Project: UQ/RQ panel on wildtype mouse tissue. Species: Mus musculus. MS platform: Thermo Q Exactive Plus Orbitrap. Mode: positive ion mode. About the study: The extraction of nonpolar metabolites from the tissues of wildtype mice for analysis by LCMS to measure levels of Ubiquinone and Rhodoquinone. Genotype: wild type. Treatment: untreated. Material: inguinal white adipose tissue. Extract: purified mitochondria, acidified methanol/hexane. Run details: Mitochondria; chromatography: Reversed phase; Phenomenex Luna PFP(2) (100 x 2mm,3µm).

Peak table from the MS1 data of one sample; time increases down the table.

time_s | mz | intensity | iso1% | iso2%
583 | 669.649 | 1.5e4 | - | -
583 | 652.699 | 1.5e4 | - | -
583 | 802.616 | 1.4e4 | - | -
583 | 639.651 | 1.4e4 | - | -
583 | 817.583 | 1.4e4 | - | -
583 | 685.394 | 3.2e4 | - | -
583 | 678.695 | 3.0e4 | - | -
583 | 812.617 | 2.6e4 | - | -
583 | 761.606 | 2.3e4 | 74 | -
583 | 834.605 | 2.3e4 | - | -
583 | 776.559 | 1.8e4 | - | -
583 | 695.688 | 1.5e4 | - | -
583 | 769.567 | 1.4e4 | - | -
583 | 785.584 | 1.3e4 | - | -
583 | 692.919 | 1.3e4 | - | -
583 | 622.746 | 4.5e4 | - | -
583 | 919.736 | 3.8e4 | - | -
583 | 679.688 | 3.6e4 | - | -
583 | 613.717 | 3.2e4 | - | -
583 | 647.676 | 3.0e4 | - | -
583 | 611.716 | 3.0e4 | - | -
583 | 680.696 | 3.0e4 | - | -
583 | 867.708 | 2.9e4 | - | -
583 | 624.738 | 2.9e4 | - | -
583 | 835.590 | 2.6e4 | - | -
583 | 911.735 | 2.2e4 | - | -
583 | 829.626 | 2.0e4 | - | -
583 | 657.694 | 2.0e4 | - | -
583 | 808.566 | 1.9e4 | - | -
583 | 667.660 | 1.8e4 | - | -
583 | 827.626 | 1.8e4 | - | -
583 | 635.767 | 1.7e4 | - | -
583 | 883.698 | 1.7e4 | - | -
583 | 692.730 | 1.6e4 | - | -
583 | 648.673 | 4.1e4 | - | -
583 | 789.625 | 2.8e4 | - | -
583 | 873.733 | 2.8e4 | - | -
583 | 606.787 | 2.2e4 | - | -
583 | 657.986 | 2.1e4 | - | -
583 | 662.715 | 1.9e4 | - | -
583 | 840.660 | 1.7e4 | - | -
583 | 861.610 | 1.7e4 | - | -
583 | 711.673 | 1.6e4 | - | -
583 | 901.573 | 1.5e4 | - | -
583 | 826.624 | 1.5e4 | - | -
583 | 632.777 | 6.4e4 | 43 | -
583 | 631.781 | 5.2e4 | - | -
583 | 623.741 | 4.1e4 | - | -
583 | 811.604 | 3.3e4 | - | -
583 | 689.730 | 3.0e4 | - | -
583 | 649.668 | 2.9e4 | 62 | -
583 | 658.692 | 2.7e4 | - | -
583 | 614.719 | 2.3e4 | - | -
583 | 636.772 | 2.1e4 | - | -
583 | 696.656 | 2.0e4 | - | -
583 | 839.668 | 1.7e4 | - | -
583 | 743.649 | 1.6e4 | - | -
583 | 903.571 | 1.5e4 | - | -
583 | 757.694 | 1.4e4 | - | -
583 | 684.685 | 1.3e4 | - | -
584 | 621.750 | 4.4e4 | - | -
584 | 612.719 | 3.6e4 | - | -
584 | 690.732 | 3.4e4 | - | -
584 | 679.697 | 3.3e4 | - | -
584 | 620.759 | 2.8e4 | - | -
584 | 681.693 | 2.6e4 | 57 | 56
584 | 691.728 | 2.5e4 | - | -
584 | 697.662 | 2.3e4 | 70 | 49
584 | 677.693 | 2.2e4 | - | -
584 | 726.693 | 2.1e4 | - | -
584 | 715.658 | 2.1e4 | - | -
584 | 659.699 | 1.9e4 | - | -
584 | 630.790 | 1.9e4 | - | -
584 | 820.597 | 1.8e4 | - | -
584 | 828.633 | 1.8e4 | - | -
584 | 764.652 | 1.7e4 | - | -
584 | 610.718 | 1.7e4 | - | -
584 | 651.692 | 1.6e4 | - | -
584 | 616.802 | 1.6e4 | - | -
584 | 615.716 | 1.6e4 | - | -
584 | 814.632 | 1.5e4 | 83 | -
584 | 851.591 | 1.4e4 | - | -
584 | 656.988 | 1.4e4 | - | -
584 | 842.657 | 1.4e4 | - | -
584 | 637.761 | 1.4e4 | - | -
584 | 627.787 | 1.3e4 | - | -
584 | 688.736 | 2.8e4 | - | -
584 | 661.716 | 2.2e4 | - | -
584 | 675.683 | 1.9e4 | - | -
584 | 716.660 | 1.9e4 | - | -
584 | 897.731 | 1.9e4 | - | -
584 | 692.717 | 1.9e4 | - | -
584 | 818.584 | 1.7e4 | - | -
584 | 709.699 | 1.6e4 | - | -
584 | 713.674 | 1.6e4 | - | -
584 | 602.786 | 1.5e4 | - | -
584 | 847.608 | 1.5e4 | - | -
584 | 764.635 | 1.4e4 | - | -
584 | 746.683 | 1.4e4 | - | -
584 | 870.704 | 1.3e4 | - | -
584 | 707.698 | 2.4e4 | - | -
584 | 604.536 | 2.1e4 | - | -
584 | 660.706 | 2.0e4 | - | -
584 | 862.607 | 1.9e4 | - | -
584 | 727.697 | 1.8e4 | - | -
584 | 604.780 | 1.7e4 | - | -
584 | 705.705 | 1.7e4 | - | -
584 | 900.564 | 1.6e4 | - | -
584 | 605.787 | 1.6e4 | - | -
584 | 880.604 | 1.6e4 | - | -
584 | 687.728 | 1.5e4 | - | -
584 | 619.776 | 1.5e4 | - | -
584 | 846.610 | 1.5e4 | - | -
584 | 813.604 | 1.5e4 | - | -
584 | 607.777 | 1.4e4 | - | -
584 | 670.667 | 1.3e4 | - | -
584 | 664.701 | 1.3e4 | - | -
584 | 617.794 | 2.1e4 | - | -
584 | 693.697 | 1.7e4 | - | -
584 | 841.660 | 1.6e4 | - | -
584 | 649.680 | 1.5e4 | - | -
584 | 863.644 | 1.3e4 | - | -
584 | 640.725 | 1.3e4 | - | -
584 | 603.782 | 1.6e4 | - | -
584 | 821.602 | 1.6e4 | - | -
584 | 745.674 | 1.5e4 | - | -
584 | 871.712 | 1.5e4 | - | -
584 | 739.649 | 1.4e4 | - | -
584 | 748.676 | 1.3e4 | - | -
584 | 696.667 | 1.4e4 | - | -
584 | 625.396 | 1.3e4 | - | -
585 | 896.737 | 1.8e4 | - | -
585 | 930.795 | 1.5e4 | - | -
585 | 812.639 | 1.3e4 | - | -
585 | 954.793 | 4.9e4 | 60 | 23
585 | 902.763 | 3.0e4 | 55 | -
585 | 926.771 | 1.7e4 | - | -
585 | 806.570 | 1.3e4 | - | -
585 | 900.749 | 4.2e4 | 63 | -
585 | 873.724 | 3.4e4 | - | -
586 | 788.621 | 4.2e4 | - | -
586 | 758.570 | 2.4e4 | - | -
586 | 808.581 | 1.5e4 | - | -
586 | 886.767 | 2.3e4 | - | -
586 | 786.601 | 6.5e4 | 46 | -
586 | 872.720 | 5.9e4 | - | -
586 | 929.781 | 4.7e4 | - | -
586 | 768.555 | 2.6e4 | 47 | -
586 | 782.559 | 1.7e4 | - | -
586 | 752.553 | 1.6e4 | - | -
586 | 926.761 | 1.6e4 | 68 | -
586 | 810.600 | 5.4e4 | - | -
586 | 761.589 | 2.3e4 | - | -
586 | 734.570 | 2.3e4 | - | -
586 | 744.552 | 2.1e4 | - | -
586 | 606.554 | 1.8e4 | - | -
586 | 782.571 | 1.8e4 | - | -
586 | 784.586 | 1.4e4 | - | -
586 | 930.781 | 1.7e4 | - | -
586 | 874.712 | 1.5e4 | - | -
586 | 815.701 | 1.4e4 | - | -
587 | 605.550 | 4.0e4 | - | -
587 | 762.603 | 1.5e4 | - | -
587 | 898.734 | 1.3e4 | - | -
587 | 836.542 | 4.7e4 | 52 | -
587 | 846.616 | 1.9e4 | - | -
587 | 792.566 | 1.6e4 | - | -
588 | 627.537 | 1.7e4 | - | -
589 | 744.556 | 1.6e4 | - | -
594 | 766.548 | 1.4e4 | - | -
598 | 766.544 | 1.4e4 | - | -
599 | 708.502 | 1.5e4 | - | -
600 | 791.553 | 1.3e4 | - | -
603 | 766.550 | 1.5e4 | - | -
608 | 720.555 | 1.5e4 | - | -
608 | 872.723 | 2.4e4 | - | -
610 | 601.524 | 2.0e4 | - | -
610 | 620.438 | 1.3e4 | - | -
614 | 811.607 | 1.5e4 | - | -
614 | 846.619 | 1.3e4 | - | -
615 | 764.522 | 3.8e4 | - | -
615 | 954.782 | 1.3e4 | - | -
617 | 765.526 | 2.4e4 | - | -
629 | 873.722 | 1.4e4 | - | -
629 | 722.504 | 1.7e4 | - | -
631 | 791.550 | 2.3e4 | - | -
632 | 792.563 | 1.4e4 | - | -
632 | 768.555 | 1.4e4 | - | -
633 | 811.602 | 1.9e4 | - | -
633 | 902.758 | 1.4e4 | - | -
637 | 601.527 | 1.7e4 | - | -
637 | 792.555 | 1.3e4 | - | -
638 | 601.520 | 1.4e4 | - | -
639 | 873.715 | 1.4e4 | - | -
641 | 740.525 | 2.8e4 | - | -
644 | 758.573 | 1.5e4 | - | -
645 | 741.528 | 1.4e4 | - | -
650 | 811.601 | 1.7e4 | - | -
652 | 601.525 | 1.6e4 | - | -
655 | 768.552 | 1.4e4 | - | -
660 | 601.527 | 1.4e4 | - | -
661 | 601.518 | 1.4e4 | - | -
661 | 787.603 | 1.4e4 | - | -
662 | 601.525 | 1.4e4 | - | -
664 | 900.746 | 1.3e4 | - | -
668 | 601.529 | 1.5e4 | - | -
670 | 734.570 | 1.5e4 | - | -
671 | 709.512 | 2.0e4 | - | -
671 | 806.571 | 1.3e4 | 61 | -
674 | 601.527 | 1.7e4 | - | -
677 | 791.556 | 1.3e4 | - | -
680 | 787.601 | 1.6e4 | - | -
683 | 634.457 | 1.3e4 | - | -
686 | 929.773 | 1.5e4 | - | -
686 | 787.601 | 1.3e4 | - | -
686 | 900.747 | 1.4e4 | - | -
